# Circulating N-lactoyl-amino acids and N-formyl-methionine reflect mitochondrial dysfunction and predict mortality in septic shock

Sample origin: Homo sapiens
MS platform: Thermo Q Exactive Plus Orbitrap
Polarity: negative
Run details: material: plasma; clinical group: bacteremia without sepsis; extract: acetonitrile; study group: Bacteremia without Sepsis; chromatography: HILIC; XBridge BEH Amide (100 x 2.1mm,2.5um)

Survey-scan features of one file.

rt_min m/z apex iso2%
1.97 151.076 1.9e5 -
1.97 584.357 6.9e4 -
1.97 127.076 6.5e4 -
1.97 208.062 5.4e4 -
1.97 610.373 5.0e4 -
1.97 117.929 4.8e4 -
1.97 307.070 3.8e4 -
1.99 200.129 1.3e5 -
1.99 115.043 1.0e5 -
1.99 242.176 9.8e4 -
1.99 171.056 8.4e4 -
1.99 271.094 6.8e4 -
1.99 186.077 6.7e4 -
1.99 155.033 6.1e4 -
1.99 96.970 5.8e4 -
1.99 225.113 4.9e4 -
1.99 131.069 4.7e4 -
1.99 187.098 4.3e4 -
1.99 132.997 4.3e4 -
1.99 166.984 3.9e4 -
1.99 175.098 3.7e4 -
1.99 250.109 3.6e4 -
1.99 189.041 3.5e4 -
1.99 115.047 3.1e4 -
1.99 227.129 3.1e4 -
2.01 116.080 1.5e5 -
2.01 147.045 9.9e4 -
2.01 201.113 8.0e4 -
2.01 198.114 7.9e4 -
2.01 451.307 6.4e4 -
2.01 163.051 4.2e4 -
2.01 171.066 3.4e4 -
2.01 142.087 3.3e4 -
2.01 143.035 3.3e4 -
2.03 173.045 6.5e5 -
2.03 410.987 9.9e4 -
2.03 412.985 9.9e4 -
2.03 163.897 9.5e4 -
2.03 165.894 8.9e4 -
2.03 216.051 6.5e4 -
2.03 111.045 5.1e4 -
2.03 180.038 3.6e4 -
2.03 198.041 3.1e4 -
2.03 289.093 3.1e4 -
2.05 233.067 4.6e5 -
2.05 293.008 8.6e4 -
2.05 291.010 8.0e4 -
2.05 120.909 6.2e4 -
2.05 353.018 5.4e4 -
2.05 351.020 5.4e4 -
2.05 219.051 5.1e4 -
2.05 240.972 4.4e4 -
2.07 252.972 2.1e5 -
2.07 171.848 1.5e5 -
2.07 885.550 8.2e4 -
2.07 392.289 4.6e4 -
2.07 288.113 3.8e4 -
2.07 416.022 3.0e4 -
2.09 169.850 4.9e5 -
2.09 167.852 3.3e5 -
2.09 254.970 2.1e5 -
2.09 250.766 1.6e5 -
2.09 375.605 1.2e5 -
2.09 331.655 6.5e4 -
2.11 218.896 3.1e5 -
2.11 298.686 2.9e5 -
2.11 203.903 2.2e5 -
2.11 127.040 1.7e5 -
2.11 216.898 1.6e5 -
2.11 300.683 1.3e5 -
2.11 294.690 1.3e5 -
2.11 270.928 1.2e5 -
2.11 207.066 9.3e4 -
2.11 196.801 9.2e4 -
2.11 253.967 8.7e4 -
2.11 255.965 8.5e4 -
2.11 299.685 7.8e4 -
2.11 233.932 7.6e4 -
2.11 529.181 6.4e4 -
2.11 234.070 5.2e4 -
2.11 264.921 5.1e4 -
2.11 231.934 5.0e4 -
2.11 417.052 4.6e4 -
2.11 302.680 4.4e4 -
2.11 290.030 4.3e4 -
2.11 235.930 3.7e4 -
2.11 224.963 3.7e4 -
2.11 307.677 3.4e4 -
2.11 442.054 3.4e4 -
2.11 273.040 3.2e4 -
2.11 479.148 3.1e4 -
2.13 162.841 5.1e5 -
2.13 158.845 4.8e5 -
2.13 115.004 4.8e5 -
2.13 189.004 4.6e5 -
2.13 205.901 4.2e5 -
2.13 337.004 3.9e5 83
2.13 296.689 3.0e5 -
2.13 224.763 2.4e5 -
2.13 181.842 2.1e5 -
